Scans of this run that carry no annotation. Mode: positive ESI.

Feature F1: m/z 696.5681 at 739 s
233.225	8
245.224	6
250.253	13
254.242	4
262.253	100
263.257	19
280.260	8
516.481	12
522.524	17
524.510	5
534.488	4
552.529	4
622.039	8
694.532	4

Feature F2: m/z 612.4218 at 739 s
182.049	100
183.052	9
194.049	13
196.066	27
197.067	4
250.112	39
251.117	7
496.312	3
502.317	2
544.331	32
545.334	13
546.334	3
556.332	32
557.334	12

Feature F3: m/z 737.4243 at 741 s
286.027	21
288.023	4
318.052	17
319.059	5
320.051	2
342.279	100
343.283	23
346.080	10
348.081	3
705.366	21
706.378	10
707.374	10
708.365	3

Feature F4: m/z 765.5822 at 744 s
109.008	21
121.103	20
137.118	18
184.074	100
201.165	27
208.065	21
215.181	20
248.166	20
259.106	19
321.172	19
339.262	19
359.207	19
401.275	22
464.281	49

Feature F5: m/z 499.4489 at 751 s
98.106	6
132.076	6
160.049	12
160.075	100
161.080	13
165.059	6
284.815	7
317.141	5
482.408	7

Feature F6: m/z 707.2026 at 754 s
134.982	68
184.076	100
223.059	33
224.062	33
299.062	65
355.062	34
356.071	37
357.066	48
359.030	42
534.513	38
573.484	36
575.500	43
595.472	91
705.439	35

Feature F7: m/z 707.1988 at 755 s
134.980	46
223.064	63
224.065	37
225.043	44
285.011	33
299.063	48
300.063	53
301.063	46
355.069	37
356.069	62
357.069	100
359.029	53
361.023	45
595.471	53

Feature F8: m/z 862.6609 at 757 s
252.267	7
256.264	3
264.268	100
265.272	16
282.281	18
283.280	3
490.495	3
502.497	8
503.508	3
504.509	2
520.510	33
521.512	10
844.614	4
845.619	4

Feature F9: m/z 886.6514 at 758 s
278.133	2
321.256	2
323.274	7
341.285	11
357.277	13
358.282	2
492.312	5
494.325	100
495.329	31
496.337	6
850.609	4
851.592	3
884.603	51

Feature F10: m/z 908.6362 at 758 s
305.977	100
415.280	87
516.311	89
738.540	53

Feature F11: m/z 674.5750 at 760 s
95.085	12
135.117	14
161.131	11
184.073	18
211.147	10
245.228	11
247.167	14
311.277	10
321.257	15
339.264	24
340.279	10
356.289	15
357.282	100
358.286	26

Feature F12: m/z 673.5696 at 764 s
145.102	12
149.131	8
215.179	10
227.143	8
245.154	19
246.157	8
309.258	62
310.261	18
319.241	9
337.252	45
338.256	13
355.262	100
356.267	22
357.275	11

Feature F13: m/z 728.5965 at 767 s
121.099	6
184.071	6
247.244	6
259.242	10
264.266	8
272.259	15
276.267	100
277.271	14
278.270	6
282.274	6
294.274	11
368.307	10
530.491	15
531.496	8

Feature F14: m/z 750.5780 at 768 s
133.088	68
190.117	63
191.144	62
344.300	61
496.325	100
748.548	93

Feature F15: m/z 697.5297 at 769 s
250.254	15
262.253	100
263.257	15
280.258	8
319.225	9
401.265	95
402.267	24
403.272	11
417.258	7
518.495	9
523.531	7
573.486	7
595.473	11
695.522	23

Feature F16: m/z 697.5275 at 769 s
119.087	6
125.022	7
184.075	8
190.903	6
250.252	7
262.253	100
263.261	14
280.265	13
319.226	10
401.268	64
402.274	18
518.496	5
681.544	6
695.514	12

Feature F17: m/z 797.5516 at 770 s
91.037	8
184.075	50
233.180	9
341.291	8
364.313	9
386.302	16
433.232	35
434.249	12
497.307	10
519.231	21
519.291	100
520.300	41
538.524	14
629.477	23

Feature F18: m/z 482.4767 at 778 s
110.110	4
196.192	7
196.209	9
200.200	5
208.206	100
209.209	23
226.217	19
227.212	5
228.227	5
236.239	24
252.253	4
254.245	5
264.269	17

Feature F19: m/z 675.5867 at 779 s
111.117	5
149.135	9
187.146	5
215.179	9
221.153	9
243.209	6
247.169	6
249.181	6
265.258	5
275.200	6
283.263	9
357.241	12
357.280	100
358.285	23

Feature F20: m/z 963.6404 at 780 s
97.103	40
337.262	34
568.207	34
683.366	100
684.362	51
685.381	40

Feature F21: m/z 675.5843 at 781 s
121.099	6
161.134	5
177.166	5
195.139	10
215.178	6
221.153	6
243.207	4
247.169	6
261.185	7
275.202	8
283.264	10
339.266	7
357.280	100
358.285	25

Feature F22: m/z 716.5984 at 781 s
186.117	6
252.271	12
264.269	100
265.246	6
265.276	16
282.283	14
305.178	10
417.266	6
433.256	8
507.493	6
518.489	16
536.492	17
698.559	6
713.492	6

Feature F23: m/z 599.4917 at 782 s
311.288	17
312.320	16
319.226	100
558.028	26

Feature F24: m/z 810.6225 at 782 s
146.980	9
184.074	100
192.063	5
215.178	6
236.094	11
244.135	5
297.260	7
321.257	12
322.267	5
339.270	42
357.273	6
492.313	84
493.313	50
494.318	9

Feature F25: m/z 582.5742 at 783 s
96.086	3
175.109	3
191.070	3
209.189	3
252.270	20
264.270	100
265.271	27
282.281	14
528.519	4
558.023	4
564.564	3

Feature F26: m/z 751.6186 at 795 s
135.116	6
149.131	8
177.166	7
181.119	6
182.057	14
195.141	7
264.132	12
297.222	5
321.263	7
339.269	18
345.168	36
357.277	100
358.280	21
359.293	7

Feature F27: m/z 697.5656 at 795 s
158.079	37
184.072	18
201.163	21
321.260	26
323.257	47
339.266	47
340.273	22
358.286	23
401.269	100
414.299	56
415.247	21
417.260	19
695.484	20
695.520	21

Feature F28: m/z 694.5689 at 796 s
147.116	21
201.166	31
215.178	23
243.172	23
318.205	21
321.261	21
322.261	19
323.256	21
339.269	42
340.276	18
357.274	72
358.281	23
414.300	100
415.305	33

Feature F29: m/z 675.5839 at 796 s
149.132	6
175.147	6
195.138	6
215.178	7
221.154	6
247.169	8
261.186	10
265.253	8
275.201	5
311.273	6
321.257	7
339.269	13
357.279	100
358.283	22

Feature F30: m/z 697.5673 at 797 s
135.119	14
321.252	21
323.256	100
324.262	31
339.271	20
397.277	33
398.276	18
401.258	38
402.275	18
414.302	33
415.240	51
415.288	16
416.252	25
695.477	21

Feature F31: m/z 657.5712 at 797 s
121.098	8
135.117	8
149.131	11
163.147	13
177.162	9
181.159	10
215.181	10
247.173	15
323.250	14
357.279	76
358.280	28
359.258	100
360.260	12
599.492	11

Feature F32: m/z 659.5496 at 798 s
133.100	6
147.115	7
201.171	5
215.180	8
221.153	5
243.207	6
247.166	9
323.258	15
357.281	20
358.277	8
359.254	100
360.259	24
361.262	4
657.507	5

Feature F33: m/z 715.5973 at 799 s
135.118	19
149.132	34
163.148	19
195.138	25
215.181	16
249.187	12
250.192	12
263.198	19
305.171	21
323.269	15
341.282	14
357.277	100
358.278	30
359.295	87

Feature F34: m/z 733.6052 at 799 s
149.133	14
163.148	11
177.168	10
189.165	8
195.137	14
217.191	7
247.169	10
249.186	9
263.197	12
275.204	8
339.269	9
357.279	100
358.282	38
359.292	35

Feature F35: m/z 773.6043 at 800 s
85.028	34
115.078	34
162.136	30
184.076	48
357.285	43
415.279	100
416.295	52
606.426	42

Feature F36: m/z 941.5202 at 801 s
349.236	5
415.280	7
773.568	100
774.436	5
774.570	56
775.544	11
775.596	10
895.485	11
896.476	8

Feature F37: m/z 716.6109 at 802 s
149.130	7
163.150	7
189.163	7
217.195	7
252.160	7
265.257	7
323.274	44
324.282	9
341.285	55
342.286	13
357.278	18
359.292	10
416.316	100
417.320	27

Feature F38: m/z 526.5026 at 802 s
107.084	4
109.101	3
121.098	3
135.118	2
224.238	37
225.241	6
236.238	100
237.242	16
238.244	6
254.247	13
255.250	3
272.258	2
478.452	4
490.469	2

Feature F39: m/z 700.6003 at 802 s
123.116	4
184.068	4
252.270	7
264.268	100
265.271	18
282.279	18
283.284	3
401.266	10
402.265	4
502.496	4
503.512	3
520.514	8
521.524	4
698.529	3

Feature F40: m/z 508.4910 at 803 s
173.095	5
224.237	21
236.236	100
237.243	28
238.250	7
254.240	8
314.813	5

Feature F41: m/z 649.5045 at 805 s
128.033	18
163.113	18
250.230	20
334.235	30
396.207	24
421.270	100
422.272	26
544.439	21
545.426	19
557.473	18
562.439	80
563.450	39
631.457	34
647.447	18

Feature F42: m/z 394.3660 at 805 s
117.068	12
134.096	100
322.256	27
322.314	12
323.260	27
355.246	19

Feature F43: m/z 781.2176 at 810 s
184.075	39
223.064	58
225.048	31
226.040	40
287.001	25
299.062	45
355.071	100
356.062	49
357.073	78
358.079	30
359.034	38
360.031	36
361.030	37
431.086	36

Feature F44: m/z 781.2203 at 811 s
223.063	38
287.005	24
299.063	68
300.062	49
301.057	50
355.069	87
356.070	85
357.070	100
358.066	43
359.030	55
360.032	31
361.029	46
371.103	42
373.093	29

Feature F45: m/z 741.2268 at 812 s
149.045	14
167.056	38
225.044	17
239.095	30
281.051	13
299.062	100
300.063	25
301.060	14
341.015	9
344.976	16
355.070	12
359.030	46
360.029	15
415.036	17

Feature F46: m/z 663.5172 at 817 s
128.024	28
264.271	36
321.263	32
334.234	32
341.184	30
421.268	100
422.277	40
437.187	30
495.260	38
497.270	29
576.459	100
577.463	46
601.502	46
646.493	29

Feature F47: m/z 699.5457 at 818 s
95.048	4
184.074	8
301.253	5
315.228	17
319.228	9
357.247	4
401.273	11
402.271	4
417.205	5
417.264	100
418.266	36
573.490	5
697.457	5
697.503	13

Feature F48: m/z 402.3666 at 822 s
108.054	5
121.064	8
136.052	41
137.059	100
138.065	38
139.066	5
149.057	7
149.097	5
150.068	13
163.076	7
177.090	96
178.096	12
191.105	9
192.113	4

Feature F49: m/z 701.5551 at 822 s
135.118	4
184.075	7
323.259	12
336.258	4
337.266	4
401.268	100
402.272	21
417.258	9
573.474	4
575.499	4
641.514	11
642.503	10
698.498	5
699.525	12

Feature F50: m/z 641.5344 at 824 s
106.048	8
145.061	53
163.071	12
237.221	100
238.223	13
266.248	56
294.242	41
295.245	13
312.255	19
330.258	4
381.274	24
382.274	7
399.280	10
639.497	6

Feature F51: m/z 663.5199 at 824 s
128.031	13
334.242	9
359.268	11
421.266	82
422.269	26
423.275	9
495.274	9
558.435	11
576.457	100
577.457	19
601.491	11
624.471	9
645.482	27
646.489	10

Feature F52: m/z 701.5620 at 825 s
125.020	3
323.259	5
401.267	100
402.269	24
403.266	4
417.260	3
419.280	2
523.533	2
573.480	3
599.505	3
641.514	6
642.529	4
698.547	4
699.519	4

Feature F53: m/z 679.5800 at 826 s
95.049	12
113.059	29
121.100	7
135.080	7
135.116	14
185.132	8
205.158	18
219.210	11
223.168	9
245.226	10
283.239	9
301.252	100
302.256	19
319.263	35

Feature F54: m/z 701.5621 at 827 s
125.020	4
323.257	5
401.267	100
402.270	27
403.271	4
699.520	3

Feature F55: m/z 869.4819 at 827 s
323.253	5
401.195	3
401.266	50
402.270	9
642.520	3
697.517	3
698.532	3
701.409	5
701.462	6
701.535	100
702.541	34
703.537	8

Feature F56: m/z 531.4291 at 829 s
97.099	4
135.082	5
137.097	8
147.082	7
149.096	19
164.083	22
165.091	100
166.093	17
205.126	16
265.107	37
266.112	13
430.382	42
431.387	24
432.384	8

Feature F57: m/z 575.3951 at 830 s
81.072	6
97.100	4
109.100	5
144.986	10
183.136	5
190.989	4
209.056	78
277.265	4
475.302	6
475.353	100
476.360	29
477.353	5
493.349	6
572.030	7

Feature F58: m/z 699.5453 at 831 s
125.018	4
321.241	49
322.246	12
401.267	100
402.271	22
403.270	3
597.488	4
641.509	3
697.492	3

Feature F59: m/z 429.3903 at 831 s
135.079	9
163.113	9
165.091	100
166.095	12
167.072	12
173.133	8
177.088	15
177.123	8
191.106	26
193.087	9
201.129	8
205.123	22
219.134	8
427.305	8

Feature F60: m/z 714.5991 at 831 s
149.134	20
161.133	10
201.163	11
203.178	12
211.149	11
215.178	29
252.161	15
278.174	11
306.212	9
321.267	24
322.254	9
339.269	48
414.299	100
415.300	29

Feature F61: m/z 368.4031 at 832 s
116.104	14
130.158	34
131.162	20
256.264	74
284.285	13
312.326	100

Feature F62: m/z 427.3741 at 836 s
135.080	7
137.098	7
149.097	8
164.079	8
165.090	100
166.092	13
175.112	10
177.089	9
179.112	6
187.113	6
191.107	14
203.105	6
205.126	15
216.116	8

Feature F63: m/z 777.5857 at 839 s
338.238	5
401.267	100
402.216	6
402.273	32
403.273	5
495.293	6
775.596	6

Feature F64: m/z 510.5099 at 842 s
109.099	4
196.210	10
208.206	100
209.211	8
226.216	20
236.237	59
237.236	7
254.246	5
256.267	13
257.264	4
264.269	24
265.275	5
282.272	11
283.263	7

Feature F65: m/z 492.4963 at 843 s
110.104	5
196.203	9
208.207	100
209.211	22
226.216	16
236.239	22
237.239	10
264.255	7
280.867	6
354.810	6

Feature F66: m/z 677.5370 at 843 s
128.030	33
162.104	15
201.168	16
301.260	19
321.278	15
348.247	21
401.272	39
417.266	20
435.283	77
549.318	17
572.469	15
590.471	100
591.477	30
659.502	30

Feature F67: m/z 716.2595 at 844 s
223.066	25
225.041	27
237.080	88
239.096	22
285.008	30
299.064	59
355.072	97
357.068	19
359.029	100
361.028	22
418.297	27
429.094	21
431.087	17
713.529	27

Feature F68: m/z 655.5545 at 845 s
106.049	30
145.061	100
163.077	13
233.225	35
251.238	70
280.266	81
281.268	10
298.276	9
308.258	82
309.259	23
326.270	33
395.294	41
396.294	9
413.306	28

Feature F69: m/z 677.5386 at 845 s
128.031	12
348.253	25
417.275	10
435.282	91
436.284	15
453.287	7
461.810	7
572.464	18
590.471	100
591.482	28
615.510	9
659.503	20
660.517	11
674.501	15

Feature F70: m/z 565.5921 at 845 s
281.296	8
282.279	100
283.283	21
284.282	2
299.305	16
300.309	3
309.328	16
310.310	92
311.315	23
312.319	3
327.339	14
328.342	4

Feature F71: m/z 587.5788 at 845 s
287.200	15
393.975	16
455.988	22
499.268	14
558.014	100
559.025	15
561.014	14
586.049	34

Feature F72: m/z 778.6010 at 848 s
401.181	4
401.265	100
402.274	26
403.278	7
702.516	5

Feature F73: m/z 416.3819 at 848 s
107.048	4
119.086	4
122.071	4
123.078	4
150.067	22
151.075	100
152.079	12
177.091	7
191.107	21
205.121	2

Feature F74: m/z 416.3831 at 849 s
107.049	2
122.072	2
123.079	4
150.067	17
151.075	100
152.079	13
164.083	3
177.091	7
191.107	24
192.110	3
205.123	3

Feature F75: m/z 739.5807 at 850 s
359.253	5
401.268	4
461.287	100
462.170	4
462.241	4
462.293	37
463.299	6
591.366	4
637.514	14
638.488	5
638.539	4
661.531	5
679.539	6

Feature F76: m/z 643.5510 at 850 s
323.254	100
343.268	28
628.571	18
640.500	22

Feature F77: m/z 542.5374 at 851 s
252.270	87
253.273	14
256.259	11
257.268	12
270.281	92
271.281	16
272.260	21
284.290	14
311.291	21
312.297	11
506.496	11
524.506	100
525.503	42
540.527	17

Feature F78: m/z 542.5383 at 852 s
240.270	16
252.269	89
253.272	16
256.267	20
270.278	100
271.283	19
272.262	16
284.289	8
288.291	8
311.296	13
312.306	6
506.497	8
524.502	81
525.509	30

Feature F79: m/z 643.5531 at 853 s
149.097	8
238.109	8
321.240	19
322.249	12
323.245	9
343.261	9
365.263	10
612.919	9
641.514	100

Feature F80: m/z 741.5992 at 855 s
99.084	29
165.093	49
309.174	28
469.254	31
639.531	83
640.519	31
680.478	30
680.559	28
683.534	37
739.554	100

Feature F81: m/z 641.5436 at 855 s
177.161	17
192.174	15
200.162	17
321.237	100
322.246	15
323.252	31
343.262	37
365.267	32
639.503	18

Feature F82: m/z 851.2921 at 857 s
223.063	27
225.044	15
281.053	10
285.011	26
299.062	44
300.062	13
355.072	100
356.072	33
357.067	17
359.029	43
360.027	17
371.099	24
373.089	14
429.090	18

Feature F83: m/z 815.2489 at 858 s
149.046	11
167.056	51
221.083	11
225.039	26
239.096	66
281.052	18
285.013	26
299.062	55
300.067	14
303.014	10
355.070	100
356.073	34
359.028	28
415.033	24

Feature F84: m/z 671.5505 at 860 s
95.085	17
106.073	11
113.059	12
135.117	20
277.252	100
278.253	23
295.261	75
296.267	14
309.240	28
321.241	46
377.264	89
573.476	11
611.499	31
669.484	11

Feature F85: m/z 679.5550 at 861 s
321.240	9
321.278	7
323.249	4
377.266	100
378.268	31
379.271	5
401.183	5
401.265	39
402.268	14
403.283	8
404.278	4
617.500	4
676.531	7
677.531	87

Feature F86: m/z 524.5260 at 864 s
242.245	3
252.269	19
253.256	2
253.278	3
264.221	3
264.268	100
265.269	19
282.278	21
283.279	6

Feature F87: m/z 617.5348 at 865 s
167.995	10
245.933	14
323.255	14
331.955	25
354.938	12
371.973	15
393.972	26
415.972	15
455.994	26
475.997	26
477.997	50
540.007	100
558.016	45
615.505	17

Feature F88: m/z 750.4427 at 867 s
206.051	6
345.711	6
403.283	11
437.224	5
709.372	100
710.380	55
711.382	51
712.365	8

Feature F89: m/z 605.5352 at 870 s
227.202	22
239.237	9
323.258	100
324.211	9
324.254	23
437.186	15
602.492	10

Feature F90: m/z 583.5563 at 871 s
97.100	23
109.097	16
121.102	15
135.114	22
139.112	24
149.132	27
153.128	18
163.149	25
177.160	18
247.241	71
265.252	100
266.255	37
283.264	23
558.014	28

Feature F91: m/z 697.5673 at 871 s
109.100	20
159.119	21
191.146	20
303.263	22
335.255	100
339.263	25
415.249	22
637.434	23
637.518	52
695.529	80

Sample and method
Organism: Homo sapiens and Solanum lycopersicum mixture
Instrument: maXis
Study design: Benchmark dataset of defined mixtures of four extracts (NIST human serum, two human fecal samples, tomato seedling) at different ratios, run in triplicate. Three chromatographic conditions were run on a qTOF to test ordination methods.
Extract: 70/30 methanol/water, SPE Oasis HLB
Material: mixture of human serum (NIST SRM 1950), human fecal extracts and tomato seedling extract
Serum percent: 25
Dataset: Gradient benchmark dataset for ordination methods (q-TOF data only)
